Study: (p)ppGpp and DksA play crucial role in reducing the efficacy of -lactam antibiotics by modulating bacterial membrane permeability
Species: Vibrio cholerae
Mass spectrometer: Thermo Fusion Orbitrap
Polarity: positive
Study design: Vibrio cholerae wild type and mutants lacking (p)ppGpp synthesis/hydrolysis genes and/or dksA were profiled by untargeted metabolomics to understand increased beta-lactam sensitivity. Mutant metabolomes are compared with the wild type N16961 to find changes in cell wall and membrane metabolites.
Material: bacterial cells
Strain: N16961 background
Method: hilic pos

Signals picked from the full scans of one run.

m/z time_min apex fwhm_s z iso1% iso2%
536.7654 7.12 2.2e4 7 - - -
552.8096 7.12 2.1e4 7 - - -
450.7388 7.12 1.9e4 9 - - -
404.7511 7.12 1.8e4 9 - - -
612.6961 7.12 1.8e4 7 - - -
343.2247 7.12 1.1e4 12 - - -
416.8954 7.14 5.3e4 9 - - -
512.8744 7.14 5.1e4 9 - - -
338.8319 7.14 3.0e4 11 - - -
137.0341 7.14 2.5e4 7 - - -
458.7896 7.14 2.5e4 7 - - -
656.7229 7.14 2.0e4 7 - - -
438.7886 7.14 2.0e4 9 - - -
610.8516 7.14 1.8e4 9 - - -
318.7839 7.14 1.7e4 9 - - -
201.0888 7.14 1.6e4 9 - - -
392.9065 7.14 1.4e4 7 - - -
454.8325 7.17 7.2e4 7 - - -
142.9481 7.23 7.5e4 9 - - -
422.8849 7.23 7.3e4 7 - - -
574.9105 7.26 8.7e4 10 - - -
728.9154 7.26 8.6e4 7 - - -
810.9187 7.26 8.2e4 16 - - -
750.8972 7.26 7.9e4 7 - - -
438.9164 7.26 7.6e4 9 - - -
586.8912 7.26 7.3e4 7 - - -
270.9775 7.26 6.7e4 18 - - -
520.9195 7.26 6.7e4 9 - - -
492.9427 7.26 6.0e4 16 - - -
668.8942 7.26 6.0e4 7 - - -
460.9241 7.26 5.5e4 7 - - -
788.9368 7.26 4.9e4 7 - - -
706.9334 7.26 4.7e4 16 - - -
270.9124 7.26 4.0e4 7 - - -
734.9227 7.26 3.9e4 9 - - -
294.9391 7.26 3.4e4 18 - - -
366.9497 7.26 2.8e4 7 - - -
625.9446 7.29 8.6e4 10 - - -
779.9185 7.29 8.3e4 14 - - -
742.9672 7.29 8.1e4 16 - - -
215.1254 7.29 8.1e4 28 - - -
656.9135 7.29 7.6e4 7 - - -
686.4363 7.29 7.4e4 12 - - -
832.9006 7.29 7.2e4 7 - - -
861.9213 7.29 6.8e4 12 - - -
246.9331 7.29 6.7e4 19 - - -
567.9485 7.29 6.3e4 14 - - -
502.9403 7.29 6.3e4 14 - - -
630.9175 7.29 5.3e4 16 - - -
105.0050 7.29 5.1e4 18 - - -
661.9319 7.29 4.5e4 12 - - -
352.9153 7.29 3.7e4 7 - - -
187.0267 7.32 8.5e4 16 - - -
797.4605 7.32 8.2e4 12 2 53 -
768.4390 7.32 7.8e4 14 - - -
842.9351 7.32 7.8e4 12 - - -
789.9515 7.32 7.7e4 12 - - -
830.9522 7.32 7.0e4 11 - - -
432.9218 7.32 7.0e4 18 - - -
584.9432 7.32 6.7e4 14 - - -
801.9318 7.32 6.7e4 12 - - -
809.4413 7.32 6.0e4 12 2 134 -
328.9542 7.32 5.8e4 16 - - -
794.9235 7.32 5.4e4 16 - - -
924.9387 7.32 5.2e4 12 - - -
510.9380 7.32 5.1e4 16 - - -
187.0189 7.32 5.1e4 16 - - -
187.1452 7.32 4.9e4 14 - - -
912.9562 7.32 4.6e4 11 - - -
902.9230 7.32 4.5e4 12 - - -
105.0022 7.32 4.3e4 16 - - -
105.0554 7.32 3.9e4 14 - - -
563.4320 7.32 3.6e4 14 - - -
870.9397 7.32 3.4e4 7 - - -
268.9572 7.35 8.8e4 14 - - -
543.9416 7.35 7.2e4 14 - - -
527.9781 7.35 7.0e4 12 - - -
737.4706 7.35 6.6e4 9 - - -
920.4651 7.35 6.6e4 9 - - -
486.9766 7.35 6.4e4 14 - - -
322.9702 7.35 6.0e4 16 - - -
568.9795 7.35 6.0e4 10 - - -
655.4668 7.35 5.8e4 12 - - -
949.4864 7.35 5.7e4 9 - - -
868.9606 7.35 5.7e4 16 - - -
404.9733 7.35 5.6e4 16 - - -
228.9921 7.35 5.5e4 18 - - -
532.4627 7.35 5.4e4 9 - - -
444.9853 7.35 5.3e4 10 - - -
819.4738 7.35 5.2e4 9 - - -
891.4438 7.35 5.1e4 7 - - -
555.0001 7.35 4.7e4 10 - - -
614.4662 7.35 4.7e4 12 - - -
162.9509 7.35 4.7e4 19 - - -
512.9726 7.35 3.7e4 9 - - -
937.5053 7.38 8.6e4 7 - - -
637.9709 7.38 8.0e4 12 - - -
879.4634 7.38 7.3e4 12 - - -
941.9768 7.38 7.2e4 9 - - -
970.9979 7.38 6.7e4 7 - - -
590.0030 7.38 6.6e4 7 - - -
672.5077 7.38 6.5e4 7 - - -
719.9734 7.38 6.2e4 9 - - -
467.1022 7.38 6.1e4 19 - - -
573.4644 7.38 6.1e4 12 - - -
871.9536 7.38 5.7e4 11 - - -
631.5064 7.38 4.2e4 7 - - -
410.9393 7.38 3.6e4 10 - - -
203.0811 7.38 3.3e4 19 - - -
929.9956 7.41 8.4e4 7 2 66 -
410.9569 7.41 7.5e4 16 - - -
795.5121 7.41 7.1e4 7 - - -
877.0138 7.41 7.1e4 7 - - -
807.4927 7.41 7.0e4 11 - - -
269.2570 7.41 6.2e4 14 - - -
492.9599 7.41 6.1e4 14 - - -
574.9631 7.41 5.5e4 12 - - -
187.6768 7.44 8.7e4 18 - - -
186.3178 7.44 8.7e4 18 - - -
294.9637 7.44 7.8e4 16 - - -
516.9666 7.44 7.4e4 7 - - -
268.7397 7.44 7.3e4 12 - - -
298.2432 7.44 6.3e4 21 - - -
658.4819 7.44 5.4e4 7 - - -
598.9905 7.44 5.4e4 16 - - -
502.9713 7.44 5.1e4 16 - - -
731.9558 7.44 4.5e4 11 - - -
185.1149 7.44 3.7e4 18 - - -
382.9493 7.47 8.7e4 5 - - -
464.9526 7.47 6.4e4 7 - - -
532.9614 7.47 5.2e4 18 - - -
328.9362 7.47 4.4e4 16 - - -
82.9450 7.47 4.1e4 21 - - -
348.9261 7.49 8.4e4 5 - - -
290.8843 7.52 8.2e4 7 - - -
142.9481 7.52 5.9e4 11 - - -
334.8741 7.52 5.2e4 7 - - -
356.8560 7.52 3.6e4 7 - - -
153.0635 7.52 3.2e4 9 - - -
294.8736 7.52 3.2e4 5 - - -
284.8892 7.52 3.1e4 11 - - -
332.8690 7.52 3.0e4 5 - - -
273.1672 7.52 2.2e4 12 - - -
376.8588 7.52 2.1e4 5 - - -
220.9414 7.52 1.7e4 12 - - -
308.8504 7.55 6.3e4 9 - - -
242.8786 7.55 5.9e4 12 - - -
202.8860 7.55 2.6e4 16 - - -
180.9784 7.55 2.3e4 23 - - -
282.8970 7.55 2.2e4 12 - - -
350.8481 7.55 1.8e4 11 - - -
430.7888 7.55 1.3e4 9 - - -
368.8063 7.55 1.0e4 9 - - -
268.8639 7.55 9.8e3 12 - - -
558.8313 7.55 6.7e3 9 - - -
554.7893 7.55 6.7e3 9 - - -
266.8657 7.58 6.2e4 16 - - -
218.9174 7.58 2.5e4 16 - - -
306.8583 7.58 2.2e4 11 - - -
244.8757 7.58 1.6e4 12 - - -
366.8088 7.58 1.5e4 9 - - -
364.8170 7.58 1.5e4 11 - - -
302.8344 7.58 1.4e4 12 - - -
382.7827 7.58 1.4e4 12 - - -
262.8418 7.58 1.4e4 14 - - -
372.8301 7.58 1.3e4 11 - - -
408.8066 7.58 9.7e3 14 - - -
220.9145 7.58 9.6e3 18 - - -
328.8661 7.58 9.2e3 18 - - -
434.8302 7.58 8.5e3 9 - - -
386.8246 7.58 8.4e3 11 - - -
528.7658 7.58 8.3e3 11 - - -
532.8075 7.58 8.0e3 7 - - -
222.8887 7.58 7.9e3 11 - - -
108.0557 7.58 7.6e3 90 - - -
406.8017 7.58 7.3e3 7 - - -
220.8965 7.58 6.4e3 11 - - -
122.9246 7.58 6.2e3 7 - - -
178.8990 7.58 6.1e3 7 - - -
195.1212 7.58 5.9e3 27 - - -
236.8835 7.58 5.9e3 30 - - -
127.0867 7.58 5.9e3 69 - - -
200.8939 7.61 4.9e4 27 - - -
180.9040 7.61 4.0e4 35 - - -
258.8525 7.61 3.8e4 27 - - -
324.8244 7.61 3.8e4 18 - - -
300.8372 7.61 2.4e4 12 - - -
316.8112 7.61 2.3e4 21 - - -
260.8448 7.61 2.2e4 20 - - -
138.9384 7.61 2.1e4 44 - - -
326.8218 7.61 1.8e4 14 - - -
318.8085 7.61 1.4e4 18 - - -
297.0582 7.61 1.1e4 186 - - -
320.8005 7.61 1.1e4 12 - - -
406.8275 7.61 9.9e3 11 - - -
486.7811 7.61 8.0e3 18 - - -
388.8038 7.61 7.2e3 11 - - -
446.7625 7.61 6.7e3 14 - - -
570.7634 7.61 6.2e3 7 - - -
129.1387 7.61 6.1e3 25 - - -
